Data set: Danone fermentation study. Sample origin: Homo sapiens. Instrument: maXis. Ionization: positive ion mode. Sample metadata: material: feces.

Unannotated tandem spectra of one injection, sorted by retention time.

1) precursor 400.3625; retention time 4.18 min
      m/z         I
===================
 398.3410       999

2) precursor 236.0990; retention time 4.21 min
      m/z         I
===================
  97.0999       310
 115.0785       112
 123.0379       109
 135.0108        97
 141.0881        97
 153.1032        91
 163.0813       103
 171.0332       191
 189.0399       112
 189.1130       112
 197.0523       118
 217.9773       167
 227.0612       200
 236.0975       999

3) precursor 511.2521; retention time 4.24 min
      m/z         I
===================
 205.1227        85
 241.1498        74
 245.1229        69
 249.1055        84
 267.1183       127
 273.1559        69
 405.2427        74
 493.2716        69
 502.2393        77
 504.2471        75
 505.7946        64
 509.2364        99
 509.2768        95
 511.2493       999

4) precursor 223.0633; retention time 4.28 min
      m/z         I
===================
 118.9189       126
 149.1150       136
 155.1081       111
 163.1404       111
 165.0950       116
 177.9574       121
 181.9404       141
 182.0464       141
 190.9959       166
 199.0792       232
 203.0566       156
 212.0916       161
 214.9690       121
 223.0632       999

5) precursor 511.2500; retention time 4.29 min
      m/z         I
===================
 110.0625        63
 125.0241        63
 137.0581        98
 159.1168        59
 173.0668        79
 173.0938        63
 180.1035        66
 192.0807        59
 247.0367        61
 253.1349       100
 477.3283        59
 509.2357        90
 509.2587       123
 511.2496       999

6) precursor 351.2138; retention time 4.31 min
      m/z         I
===================
 101.0696        72
 105.0327        68
 111.1137        53
 161.0783        74
 167.0923        74
 175.0690        66
 201.1690        95
 218.8629        64
 303.1902        62
 315.2002        68
 324.9318        66
 349.1931       142
 349.2413        87
 351.2158       999

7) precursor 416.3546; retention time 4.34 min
      m/z         I
===================
 100.0058        72
 155.0674        65
 189.1093        72
 229.1008        85
 229.1451        78
 246.1182        67
 255.2086        88
 273.2206        76
 379.2965        80
 387.0396        72
 395.9781        67
 398.3432       122
 399.2607        65
 416.3560       999

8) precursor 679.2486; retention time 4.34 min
      m/z         I
===================
 149.0589        33
 337.1046       515
 338.1060       147
 353.2353        39
 363.2092        34
 365.1358       999
 365.2332        31
 366.1404       167
 367.1042        37
 367.1401        39
 677.3489        40

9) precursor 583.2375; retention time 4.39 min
      m/z         I
===================
 201.1297       165
 267.1482       143
 281.1714       140
 337.1069       266
 362.1754       130
 372.1859       143
 403.2914       140
 463.1896       260
 464.2003       130
 523.2230       204
 526.1985       126
 561.5181       136
 580.3524       529
 583.2413       999

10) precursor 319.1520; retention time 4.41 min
      m/z         I
===================
  94.0303        44
 107.0849        44
 121.1040        54
 150.0641        82
 159.0271        44
 197.1208        45
 214.1132        51
 285.1889        51
 297.1501        38
 300.2121        38
 303.1845        75
 317.1639        51
 317.2072        54
 319.1534       999

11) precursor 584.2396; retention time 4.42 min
      m/z         I
===================
  99.9846       347
 137.0954       311
 154.0790       197
 247.0630       207
 267.1460       305
 327.0884       191
 368.3471       197
 463.1928       254
 516.9384       191
 523.2153       999
 581.2831       191
 581.3665       383
 582.3643       207
 584.2440       895

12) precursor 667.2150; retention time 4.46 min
      m/z         I
===================
 337.1037       407
 338.1092       104
 353.0998       999
 354.1021       205

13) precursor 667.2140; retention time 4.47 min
      m/z         I
===================
 337.1036       507
 338.1014        75
 353.0998       999
 353.2288        32
 354.1036       198

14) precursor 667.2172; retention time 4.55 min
      m/z         I
===================
 335.1837        51
 335.2173        66
 337.1035       999
 338.1067       234
 353.0986       828
 354.1015       219
 549.2408        30
 665.3662        32

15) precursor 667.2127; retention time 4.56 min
      m/z         I
===================
 181.1191        49
 245.0715        48
 335.1832       111
 337.0586        73
 337.1041       999
 338.1052       200
 339.1165        91
 353.0553        61
 353.0984       780
 353.2321        61
 354.1020       238
 549.2305        60
 609.2485        91
 665.4239        64

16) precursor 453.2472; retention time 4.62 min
      m/z         I
===================
 107.0506        58
 149.0580        52
 177.0966        52
 208.1474        57
 227.1282       177
 229.1891        75
 233.0764        93
 264.0826        52
 295.1450        55
 309.1631        57
 311.1082        59
 399.3286       155
 451.2523        76
 453.2473       999

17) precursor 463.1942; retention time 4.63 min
      m/z         I
===================
 110.1073        39
 119.0864        42
 127.0772        44
 156.1355        45
 159.1118        51
 169.0873        44
 255.1505        45
 304.1385        42
 331.1301        55
 347.1081       157
 438.7330        44
 461.2927        51
 461.3242        62
 463.1953       999

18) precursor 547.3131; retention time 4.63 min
      m/z         I
===================
 125.0960        62
 199.0920        57
 227.1272        60
 233.0763        89
 234.0868        61
 337.1046       999
 338.1085        98
 339.1102        56
 341.1911        79
 369.1931        52
 369.2274        53
 387.2067        58
 529.2966        93
 545.3531        97

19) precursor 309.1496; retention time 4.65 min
      m/z         I
===================
  93.0765        90
 137.0588       103
 150.9999       103
 159.0454        82
 162.0713        90
 185.0947       130
 224.0878        80
 229.0856       105
 231.0939       103
 235.0776        78
 293.2120       124
 300.1656       103
 307.1873       128
 309.1453       999

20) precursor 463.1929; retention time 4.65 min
      m/z         I
===================
 165.0730        43
 228.1034        43
 347.1103        93
 347.1800        45
 356.2561        43
 362.2761        74
 363.1880        51
 442.2582        42
 443.2585        62
 444.3821        48
 461.1970        57
 461.2505        99
 461.2916        51
 463.1956       999

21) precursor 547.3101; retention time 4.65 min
      m/z         I
===================
  81.0690        53
 125.0979        65
 147.1164        56
 233.0760       220
 261.1119        88
 335.1827        75
 337.1066       999
 338.1071       209
 451.0497        72
 529.2656        48
 545.2471        59
 545.3059        83
 545.3583       138
 547.3181       167

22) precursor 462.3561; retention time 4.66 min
      m/z         I
===================
 150.0917       115
 177.0918       120
 178.1175       112
 203.1207       118
 245.1399       120
 255.1606       176
 347.1177       144
 362.2672       176
 422.0055       141
 444.2717       144
 445.3236       135
 459.3290       165
 460.2434       132
 462.3619       999

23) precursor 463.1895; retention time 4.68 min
      m/z         I
===================
 125.0992        84
 149.0577       101
 203.1478        77
 227.1295       101
 243.0778        80
 273.1788       166
 325.9698        77
 407.3338        80
 425.3315       115
 443.2577       141
 461.1730       115
 461.2462       115
 461.2817       136
 463.1936       999

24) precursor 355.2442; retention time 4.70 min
      m/z         I
===================
  95.0872       103
 131.0492       103
 137.0839       103
 163.0687       100
 219.1050       109
 223.1340       103
 229.1940       148
 233.0895       122
 275.2045       106
 313.0472       106
 319.1926       125
 353.0942       119
 353.2305       437
 355.2447       999

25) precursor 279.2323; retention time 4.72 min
      m/z         I
===================
  95.0866       128
 109.0985       105
 119.0845        80
 121.0997        97
 135.1104        94
 137.1290        83
 141.0244        85
 179.1408        80
 195.1426        88
 198.9081        85
 208.0893        83
 261.2168       154
 277.1780       145
 279.2314       999

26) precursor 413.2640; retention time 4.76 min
      m/z         I
===================
 126.0602        56
 149.0549        87
 155.8885        64
 183.1367        64
 234.0690        54
 336.8493        59
 357.2834        86
 371.7166        56
 377.2310        92
 397.2182        66
 397.3074        71
 411.2296       101
 411.2681       143
 413.2682       999

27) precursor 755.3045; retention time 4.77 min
      m/z         I
===================
 133.1015        80
 165.0661        81
 253.1587       135
 255.1665        80
 277.1151        76
 365.1368       126
 399.1865        85
 445.2360        99
 455.2061       123
 575.2458       145
 695.2786       195
 696.3327        92
 753.2704        85
 755.3105       999

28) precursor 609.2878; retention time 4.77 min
      m/z         I
===================
 155.1132       106
 267.1318       127
 309.1703       106
 337.1002       127
 337.1873       119
 365.1288       191
 365.1655       135
 423.1845       170
 435.1974       106
 450.2046       117
 606.2894       125
 607.3069       371
 607.4031       132
 609.2946       999

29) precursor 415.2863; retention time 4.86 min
      m/z         I
===================
  81.0690        97
 149.0547        80
 220.1205        74
 260.1491        80
 261.1838        72
 268.1564        70
 296.1303        70
 340.7506        82
 357.2800       360
 358.2881       189
 375.2781       117
 395.2254        94
 413.2181        76
 415.2839       999

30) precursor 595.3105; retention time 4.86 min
      m/z         I
===================
 209.0789       170
 279.1572       438
 280.1579       212
 337.1039       471
 338.1119       141
 340.1175       102
 408.2085       118
 435.1869        93
 470.2663       145
 592.3121       100
 592.4191       191
 593.2798       172
 593.3328       349
 595.3089       999

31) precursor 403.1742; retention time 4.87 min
      m/z         I
===================
 155.1323       137
 162.0717       144
 165.1337       130
 217.0264        89
 245.1574       100
 285.1824        89
 351.1812       124
 371.2121       106
 384.3306        93
 385.2644       110
 387.2407        89
 401.1989       106
 401.2280       134
 403.1719       999

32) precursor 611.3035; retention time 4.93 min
      m/z         I
===================
 135.0812        31
 197.0804        39
 204.0018        33
 212.7939        44
 227.1278        59
 245.1459        53
 337.1063        80
 423.2048        98
 425.2066        32
 437.2137        74
 438.2188        29
 567.4004        32
 609.3313       160
 611.3066       999

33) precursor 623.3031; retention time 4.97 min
      m/z         I
===================
 211.0953        58
 233.0825        55
 261.1064        69
 265.1300        54
 337.1034       156
 434.0794        51
 435.1972       114
 437.2087        76
 451.1867        68
 620.3892        51
 621.2794       101
 621.3524       115
 621.4223       257
 623.3071       999

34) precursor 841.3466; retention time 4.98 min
      m/z         I
===================
  79.0540        63
 129.0722        68
 195.1197        53
 221.1358        48
 279.1706       110
 337.1026        46
 371.2183        45
 601.2605        47
 721.3032        68
 722.3051        72
 743.3413        54
 781.3286       259
 782.3356        83
 841.3499       999

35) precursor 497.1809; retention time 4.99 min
      m/z         I
===================
 183.0896        36
 261.1144        56
 277.0694       140
 278.0685        36
 342.1700        37
 357.2411        35
 381.0962        45
 459.2856        33
 459.3417        54
 479.3082        43
 484.7473        39
 495.1965        69
 495.3080        35
 497.1779       999

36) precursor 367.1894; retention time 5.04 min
      m/z         I
===================
 152.9939        34
 162.9777        44
 180.9887       178
 199.0080        39
 237.0533        56
 311.1234        32
 365.0587        41
 365.1356       999

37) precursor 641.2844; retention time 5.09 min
      m/z         I
===================
 111.1202        96
 171.0922        94
 227.0613       258
 227.1299       420
 245.0715       418
 263.0838       274
 324.1415       232
 333.2021        92
 337.1044       218
 415.1724       112
 453.1785       633
 471.1964       172
 638.4628        96
 641.2787       999

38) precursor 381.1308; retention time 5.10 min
      m/z         I
===================
  97.0690        47
  99.0457        48
 123.1212        58
 133.1032        44
 149.0662        48
 186.9870        47
 225.0595        57
 227.1109        44
 250.0644        49
 335.2204        51
 346.2361        48
 365.2734        45
 379.2423        48
 381.1329       999

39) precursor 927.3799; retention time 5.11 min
      m/z         I
===================
 193.1023        70
 210.0980        59
 235.1518        55
 305.1930        99
 567.2556       139
 687.2863       107
 747.3344        53
 790.9940        68
 807.3258        65
 808.3497        78
 867.3605       327
 923.0151       621
 924.0219       281
 927.3807       999

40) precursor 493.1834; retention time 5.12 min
      m/z         I
===================
  99.0457       109
 123.0529       145
 141.0918       133
 307.1127       112
 317.0851       115
 318.1681       127
 335.1523       148
 367.1902       109
 373.1553       106
 473.3293       115
 490.2848       106
 491.2286       184
 491.2864       253
 493.1810       999

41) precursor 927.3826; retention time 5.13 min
      m/z         I
===================
 125.0991        79
 169.1007       106
 195.1206        66
 305.1894       111
 521.2849        61
 567.2615       115
 678.9857        85
 790.9904       151
 807.3366       152
 867.3716       263
 868.3632       111
 923.0065       628
 924.0212       145
 927.3851       999

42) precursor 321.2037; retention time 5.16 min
      m/z         I
===================
  85.0656       129
 149.0633       151
 165.1329       159
 177.1223       159
 197.1857       151
 215.1442       138
 227.1432       172
 245.0712       168
 247.0827       133
 256.1139       211
 278.9550       116
 319.1441       116
 319.1870       168
 321.2058       999

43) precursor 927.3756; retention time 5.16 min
      m/z         I
===================
 145.0522        69
 183.1155        70
 250.9132        73
 485.2461        88
 507.2263       105
 567.2607       113
 790.9971       118
 807.3459        87
 867.3633       164
 868.3536       112
 923.0154       945
 924.0222       257
 925.0355       109
 927.3827       999

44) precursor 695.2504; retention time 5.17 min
      m/z         I
===================
 133.1007        72
 337.1062       311
 337.2310        62
 338.1093        72
 350.1093        75
 379.2647        68
 380.2368        62
 381.0353        69
 381.1320       999
 381.2189        63
 382.1329       123
 693.3125        65
 693.3947       153
 693.4669       119

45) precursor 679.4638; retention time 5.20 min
      m/z         I
===================
 335.2222        34
 337.1049       551
 338.1057       194
 363.1196        54
 365.0897        64
 365.1369       999
 365.2151        49
 366.1364       185
 367.1342        38
 367.1909        42
 395.2380        37
 677.3355        39
 677.4384        43
 679.4618       833

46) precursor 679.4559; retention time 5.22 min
      m/z         I
===================
 335.2174        42
 337.1037       529
 337.2001        30
 338.1044       102
 365.1359       999
 365.1915        37
 365.2334        84
 366.1383       149
 367.2101        77
 677.3708        47
 677.4378        40
 679.4597       542

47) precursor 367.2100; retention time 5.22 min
      m/z         I
===================
 211.0893        38
 223.0955        36
 249.1425        42
 253.0538        31
 365.1371       999
 365.1949        88
 365.2256       101
 367.2104       153

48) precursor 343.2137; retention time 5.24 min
      m/z         I
===================
  95.0858       162
 105.0336       370
 109.0983       114
 125.0943        55
 131.0481        43
 162.9890        44
 163.0751       999
 164.0788       116
 165.0229        58
 227.0485        43
 240.2324        58
 325.1956       191
 325.8914        48
 341.2764        48

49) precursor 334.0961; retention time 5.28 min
      m/z         I
===================
 105.0333       112
 149.0592       999
 150.0627       131
 334.0965       235

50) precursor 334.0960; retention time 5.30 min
      m/z         I
===================
 105.0330       129
 149.0592       999
 150.0626       134
 215.0217        42
 334.0962       313

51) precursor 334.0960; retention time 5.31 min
      m/z         I
===================
 105.0334       125
 149.0593       999
 150.0623       152
 197.0118        33
 215.0216        37
 334.0960       383

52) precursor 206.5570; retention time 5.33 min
      m/z         I
===================
  77.0408        59
 105.0326       999
 119.0841        51
 147.0928        35
 150.9783        39
 160.9794        64
 165.1136       120
 166.0975        67
 179.0017       120
 195.0565       138
 195.7663        64
 197.0089       170
 198.0111        37
 204.0545        63

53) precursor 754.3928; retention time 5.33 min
      m/z         I
===================
 149.0603       121
 268.2631        59
 299.2577       736
 300.2634        70
 337.1027        79
 379.2251        52
 422.2652       102
 440.2035        34
 440.2759       999
 441.2083       246
 441.2767       273
 442.2090        46
 442.2794        37

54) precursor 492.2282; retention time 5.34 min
      m/z         I
===================
 105.0337       139
 149.0599       161
 197.0109        72
 215.0217        32
 334.0963       999
 335.0985        99
 335.1692        66
 335.6703        52
 371.0801        44
 475.1043        65

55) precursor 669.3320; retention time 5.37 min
      m/z         I
===================
 149.0616       165
 337.1061       275
 337.1991       137
 338.1028       159
 353.0458       101
 353.0778       704
 355.0705       113
 355.2151       489
 373.2244       999
 374.2318       127
 391.2319       292
 392.2413        96
 667.2864       113
 669.3346       548

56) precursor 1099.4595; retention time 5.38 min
      m/z         I
===================
 159.1187        50
 195.0953        57
 197.1278        47
 213.1273        50
 223.1070        51
 417.2457        56
 626.1613        52
 799.3430        69
 919.4026        50
 979.4241        78
1039.4309       118
1040.4414       162
1095.5707        51
1099.4542       999

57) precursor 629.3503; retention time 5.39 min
      m/z         I
===================
 149.0580       999
 151.1096       190
 179.1443       170
 189.1115       170
 227.1279       344
 279.2307       105
 308.1249       105
 313.1674       105
 315.1250       123
 337.1029       241
 371.2394       113
 415.2435       187
 441.2551       259
 575.3235       113

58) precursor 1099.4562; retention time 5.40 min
      m/z         I
===================
 193.0983        41
 316.2076        52
 375.2234        41
 417.2385        95
 477.2490        60
 619.2838        47
 799.3391        60
 859.3749       105
 920.4109        54
 979.4125        95
1039.4036        77
1039.4615       120
1040.4421        78
1099.4629       999

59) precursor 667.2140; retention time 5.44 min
      m/z         I
===================
 233.0784        48
 337.1038       999
 337.2359       128
 338.1074       177
 353.0995        76

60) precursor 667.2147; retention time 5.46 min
      m/z         I
===================
 233.0775        44
 337.1031       999
 337.2058        45
 337.2330        56
 338.1085       246
 339.2519       149
 353.0995       154
 354.1016        36
 355.2141       188
 356.2175        41
 373.2242       236
 374.2278        42
 391.2291        67
 665.3406        37

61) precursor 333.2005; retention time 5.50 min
      m/z         I
===================
 105.0330       121
 149.0591       999
 150.0632        73
 165.0547        33
 331.1672        30
 333.2049       203

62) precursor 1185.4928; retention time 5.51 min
      m/z         I
===================
 499.2699        45
 507.1919        47
 579.3002        45
 886.3954        48
 945.4030        59
1005.4564        93
1006.4326        61
1065.4600        63
1066.4230        74
1125.4712        81
1126.4498        55
1127.4728        58
1141.8695        61
1185.4971       999

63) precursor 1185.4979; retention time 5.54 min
      m/z         I
===================
 193.1000        65
 219.1185       100
 231.1241        87
 277.1526        64
 325.1909       109
 753.3209        64
 825.3708       101
 945.4117        92
 946.4473       101
1005.4245       104
1065.4291        87
1125.4711       371
1126.4730       198
1185.4929       999

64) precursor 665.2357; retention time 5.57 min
      m/z         I
===================
 337.1044       465
 338.1078       106
 351.1213       999
 352.1228       247
 353.1249        72

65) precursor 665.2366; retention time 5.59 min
      m/z         I
===================
 335.2206        35
 337.1048       683
 338.1089       146
 351.0597        34
 351.1198       999
 352.1231       245
 353.1200        37

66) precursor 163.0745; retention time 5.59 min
      m/z         I
===================
  77.0368        58
  91.0555        45
 105.0327       397
 119.0532        51
 163.0742       999

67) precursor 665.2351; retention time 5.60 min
      m/z         I
===================
 337.1041       683
 338.1050       140
 351.1207       999
 352.1214       209
 353.1263        48

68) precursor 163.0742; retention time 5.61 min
      m/z         I
===================
  91.0548        61
 105.0338       373
 112.9991        70
 119.0474       369
 120.0535        99
 122.0016        37
 134.9750        53
 163.0747       999

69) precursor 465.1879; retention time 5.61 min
      m/z         I
===================
 134.1076        80
 149.0566        61
 162.1309        65
 166.1297        78
 243.0689        61
 257.0721        68
 320.1737        61
 446.3363        74
 448.2990        74
 453.1992        68
 462.2358       118
 463.2549       120
 463.3120        65
 465.1875       999

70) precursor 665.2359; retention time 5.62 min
      m/z         I
===================
 337.1041       829
 338.1059       111
 339.1126        34
 351.1206       999
 352.1221       192
 353.1261        60
 663.4291        47

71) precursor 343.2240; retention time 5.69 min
      m/z         I
===================
  97.1036        25
 105.0328       102
 123.1265        20
 163.0753       523
 164.0810        49
 209.9234        22
 215.0526        25
 239.2461        21
 257.8573        25
 289.1156        66
 318.8956        20
 325.2830        19
 341.2496        19
 343.2257       999

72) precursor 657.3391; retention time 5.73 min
      m/z         I
===================
 157.1120        70
 227.1317        65
 337.0584        63
 337.1078       956
 338.1045       193
 341.2107        61
 343.0351        66
 343.2247       999
 343.2700        63
 344.2286       400
 345.1788       459
 346.1851        93
 347.1528        86
 637.4171        63

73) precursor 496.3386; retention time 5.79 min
      m/z         I
===================
  80.0569        62
 100.0488        71
 124.9981       126
 173.1391        64
 184.0716       847
 255.2406        66
 297.1665        66
 425.2965        73
 463.7082        83
 478.3424        96
 479.3456        73
 493.1979        62
 494.3199       141
 496.3429       999

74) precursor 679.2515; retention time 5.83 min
      m/z         I
===================
 337.1049       999
 338.1082       207
 365.1356       574
 366.1410       154

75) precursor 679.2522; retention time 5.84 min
      m/z         I
===================
 337.1049       999
 338.1068       190
 365.1357       689
 366.1398       131

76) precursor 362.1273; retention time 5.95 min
      m/z         I
===================
 105.0333       261
 163.0750       999
 164.0784       133
 301.1084        33
 362.1274       131

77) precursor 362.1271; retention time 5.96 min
      m/z         I
===================
 105.0331       256
 163.0749       999
 164.0784       131
 301.1092        47
 362.1271       112

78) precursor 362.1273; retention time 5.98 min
      m/z         I
===================
 105.0331       235
 163.0747       999
 164.0782       151
 215.0213        30
 301.1109        45
 362.1280       134

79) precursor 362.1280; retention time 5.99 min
      m/z         I
===================
 105.0331       223
 163.0750       999
 164.0786       128
 301.1100        32
 362.1284       111

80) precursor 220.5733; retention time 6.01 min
      m/z         I
===================
 105.0342       999
 106.0383       113
 136.9676        50
 150.9832        74
 152.9246        47
 160.9997        89
 163.0757       472
 174.8991        74
 178.9982        55
 197.0135       315
 209.0620       236
 215.0218       414
 216.0296        99
 218.0736       288

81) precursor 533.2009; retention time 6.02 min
      m/z         I
===================
 105.0336       103
 163.0751       175
 197.0130        55
 215.0237        38
 362.1270       999
 363.1313       103
 399.1136        82
 503.1378       131
 504.1430        46
 521.1496        53

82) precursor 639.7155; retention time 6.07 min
      m/z         I
===================
  85.1021       191
  89.0604       371
 121.0638       186
 133.0852       426
 188.1042       176
 247.2070       241
 291.2313       332
 365.1343       312
 366.1418       196
 636.7480       173
 637.3729       235
 637.7278       486
 638.0601       405
 639.7061       999

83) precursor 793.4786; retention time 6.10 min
      m/z         I
===================
  89.0600        62
 133.0849        93
 177.1136        23
 221.1382        46
 247.2054        33
 265.1652        24
 291.2298        27
 782.4968        25
 782.9797        26
 789.5212        25
 790.4720        28
 790.9975       415
 791.4991       436
 793.4759       999

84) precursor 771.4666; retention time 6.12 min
      m/z         I
===================
  89.0586        98
 133.0855        83
 144.0787        33
 177.1117        61
 221.1380        25
 247.2055        53
 291.2321        28
 407.2070        29
 451.2289        26
 760.4650        23
 760.9745        23
 768.9843       425
 769.4877       368
 771.4639       999

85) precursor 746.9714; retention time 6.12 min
      m/z         I
===================
  87.0432        98
  89.0591       204
 121.0660        86
 124.0789        83
 133.0843       284
 177.1125       190
 221.1388       117
 247.2045       125
 291.2336        92
 738.4561        83
 738.9575       118
 744.4935       193
 744.9952       176
 746.9708       999

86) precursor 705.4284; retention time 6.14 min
      m/z         I
===================
  89.0593       101
 133.0863       115
 177.1120        77
 221.1387        51
 247.2063        45
 291.2311        41
 359.2942        76
 365.1358       693
 366.1401       114
 694.4336        39
 702.4142        42
 702.9473       346
 703.4465       273
 705.4230       999

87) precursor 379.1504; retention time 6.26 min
      m/z         I
===================
  89.0605        72
 133.0854        69
 143.1218        51
 261.1060        76
 273.1798        42
 338.2680        54
 339.2304        43
 349.1941        62
 353.1985        51
 363.3073       248
 371.2107        43
 377.2237        70
 377.2928        43
 379.1495       999

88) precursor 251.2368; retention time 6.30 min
      m/z         I
===================
  81.0704       129
  83.0478        48
  95.0850        50
  96.0904        48
  97.1094        86
 127.1029        74
 135.1196        60
 149.0692        53
 163.7931        50
 164.9251        67
 165.1617        67
 169.1595       194
 181.1292        50
 251.2385       999

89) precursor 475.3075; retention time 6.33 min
      m/z         I
===================
  85.1018        40
  89.0608        72
  95.0866        37
 127.1500        42
 133.0865        87
 165.0928        32
 177.1118        55
 464.3171        66
 472.8102        39
 473.2847        82
 473.3465       999
 475.3075       772

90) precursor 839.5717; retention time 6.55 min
      m/z         I
===================
  89.0583         6
 133.0853         6
 835.6179        44
 836.6245        23
 839.5706       999

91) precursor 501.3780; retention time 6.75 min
      m/z         I
===================
 117.0914        28
 127.1103        21
 133.1038        27
 175.1352        23
 233.1786        28
 295.1865        12
 415.2788        13
 443.3355        36
 448.9460        12
 465.2710        16
 481.3318        19
 499.1718        27
 499.3579        40
 501.3734       999
